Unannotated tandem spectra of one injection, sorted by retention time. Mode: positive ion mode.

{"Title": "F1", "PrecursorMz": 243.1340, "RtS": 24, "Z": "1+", "mzs": [243.1361,179.1178,197.1292,225.1238,116.0710,70.0654,185.7847,71.8895], "intensities": [999,144,114,91,64,64,59,36]}

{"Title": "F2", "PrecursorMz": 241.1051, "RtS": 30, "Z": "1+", "mzs": [241.1051,128.0343,152.0705,185.0103,236.8337,72.9688,74.1054,90.8787,78.0858], "intensities": [999,97,89,75,73,69,65,64,63]}

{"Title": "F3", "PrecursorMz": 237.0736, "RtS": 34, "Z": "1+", "mzs": [237.0732,219.0989,84.0807,86.0602,177.0554,139.0480,65.0887], "intensities": [999,90,80,54,51,38,34]}

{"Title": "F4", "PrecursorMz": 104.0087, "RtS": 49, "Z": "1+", "mzs": [97.0077,78.9973,99.0033,60.9869,79.0545,84.9599,95.0491,58.0656,56.9653], "intensities": [999,160,97,62,43,34,29,28,16]}

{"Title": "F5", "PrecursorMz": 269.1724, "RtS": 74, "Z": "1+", "mzs": [269.1722,241.0378,105.8011,72.5671,206.4004,104.8320,139.3160,94.4163,52.5528], "intensities": [999,66,61,58,54,54,53,52,50]}

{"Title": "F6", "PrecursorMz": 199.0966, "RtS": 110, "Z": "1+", "mzs": [176.9805,74.0970,77.0362], "intensities": [999,574,367]}

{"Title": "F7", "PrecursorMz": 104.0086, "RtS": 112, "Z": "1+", "mzs": [97.0077,78.9973,99.0034,60.9869,84.9599,58.0656,56.9653,95.0492,79.0544,62.9295], "intensities": [999,150,92,70,36,34,30,27,12,12]}

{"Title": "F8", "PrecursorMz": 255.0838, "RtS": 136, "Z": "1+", "mzs": [255.0837,107.0493,97.0651], "intensities": [999,103,51]}

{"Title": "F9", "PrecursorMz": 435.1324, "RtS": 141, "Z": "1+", "mzs": [255.0539,273.0647,435.1332,237.0442,256.0578,274.0672,278.0702,53.9380,67.9167], "intensities": [999,984,798,66,37,28,26,16,15]}

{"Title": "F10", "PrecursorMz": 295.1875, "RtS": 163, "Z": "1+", "mzs": [295.1884,279.5067,93.3484,54.6009,87.7711,63.8744,61.3610,65.5309], "intensities": [999,53,46,43,42,40,38,37]}

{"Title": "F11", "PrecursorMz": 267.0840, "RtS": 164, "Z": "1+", "mzs": [267.0838,223.0948,136.1591], "intensities": [999,275,109]}

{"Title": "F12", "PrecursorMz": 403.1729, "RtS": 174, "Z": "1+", "mzs": [403.1729,389.0009,249.2299], "intensities": [999,35,28]}

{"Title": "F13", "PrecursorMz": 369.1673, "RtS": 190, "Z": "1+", "mzs": [369.1677,232.0224,347.1467], "intensities": [999,48,40]}

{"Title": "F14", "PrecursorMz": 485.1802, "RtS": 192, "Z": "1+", "mzs": [133.0648,329.1021,449.1581,311.0924,293.0806,265.0857,134.0683,283.0966,431.1489,330.1032,313.0861,187.2290,423.1335,342.2884], "intensities": [999,282,109,78,45,45,41,39,39,32,26,25,25,23]}

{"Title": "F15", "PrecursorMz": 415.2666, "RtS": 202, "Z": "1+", "mzs": [415.2645,397.2542,114.0913,241.1408,140.1428,379.2437,86.0964,353.2635,89.0597,339.0577], "intensities": [999,87,60,49,35,32,32,31,31,28]}

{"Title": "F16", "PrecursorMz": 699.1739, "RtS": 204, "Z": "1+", "mzs": [387.0755,369.0648,343.0856,325.0742,370.0699,249.0423,344.0876,388.0773,460.9277,344.2248,369.0193,313.0468,77.9434,342.3907], "intensities": [999,916,651,494,88,85,70,67,46,43,43,42,41,38]}

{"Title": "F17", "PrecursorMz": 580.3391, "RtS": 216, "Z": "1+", "mzs": [580.3400,538.3278,562.3279,212.8170,91.8628,101.0402], "intensities": [999,133,108,70,57,56]}

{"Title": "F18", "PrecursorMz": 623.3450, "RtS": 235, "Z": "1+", "mzs": [623.3447,580.3391,606.3174,261.7204,128.9658], "intensities": [999,356,179,45,41]}

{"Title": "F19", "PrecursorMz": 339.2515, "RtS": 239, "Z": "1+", "mzs": [339.2503,269.1172,291.1385,84.0810,209.0788,323.1620,263.1064,240.8174,70.0657], "intensities": [999,913,654,595,352,308,304,288,251]}

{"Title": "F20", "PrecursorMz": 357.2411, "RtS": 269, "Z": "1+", "mzs": [357.2413,123.0417,185.9651,98.9740,63.9116], "intensities": [999,105,78,65,59]}

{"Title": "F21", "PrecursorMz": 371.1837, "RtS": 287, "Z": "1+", "mzs": [371.1833,329.1952,197.0811,183.1636], "intensities": [999,122,82,77]}

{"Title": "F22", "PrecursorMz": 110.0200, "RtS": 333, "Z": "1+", "mzs": [87.0042,96.0094,77.9989,67.0546,81.0701,72.9374,90.9478,105.0035,86.0065,88.0044,97.0095,79.0544,67.9353,100.0243], "intensities": [999,107,100,54,39,31,30,25,23,22,22,14,13,10]}

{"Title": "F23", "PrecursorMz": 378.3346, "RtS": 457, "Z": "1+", "mzs": [378.3344,148.5758,182.1791,87.1241,122.3507,110.6355,81.5640,51.6547], "intensities": [999,79,65,62,62,61,58,51]}

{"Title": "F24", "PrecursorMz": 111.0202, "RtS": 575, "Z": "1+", "mzs": [87.0042,55.0546,93.0698,70.0401,69.0448,62.9083], "intensities": [999,824,745,544,489,316]}

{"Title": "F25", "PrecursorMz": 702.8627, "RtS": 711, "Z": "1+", "mzs": [226.9515,90.9767,158.9645,362.9276,459.6530,484.9785,450.3924,343.7713], "intensities": [999,442,430,184,72,70,66,65]}

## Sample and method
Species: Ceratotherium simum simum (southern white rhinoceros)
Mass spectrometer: Q Exactive
Preparation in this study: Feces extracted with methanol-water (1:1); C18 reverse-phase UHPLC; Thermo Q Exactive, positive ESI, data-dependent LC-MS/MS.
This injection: health: healthy; sex: male; material: feces; extract: methanol-water (1:1); method: C18 reverse phase, positive ESI, Q Exactive
Study: SD Zoo - Rhino fecal samples 2019
Repository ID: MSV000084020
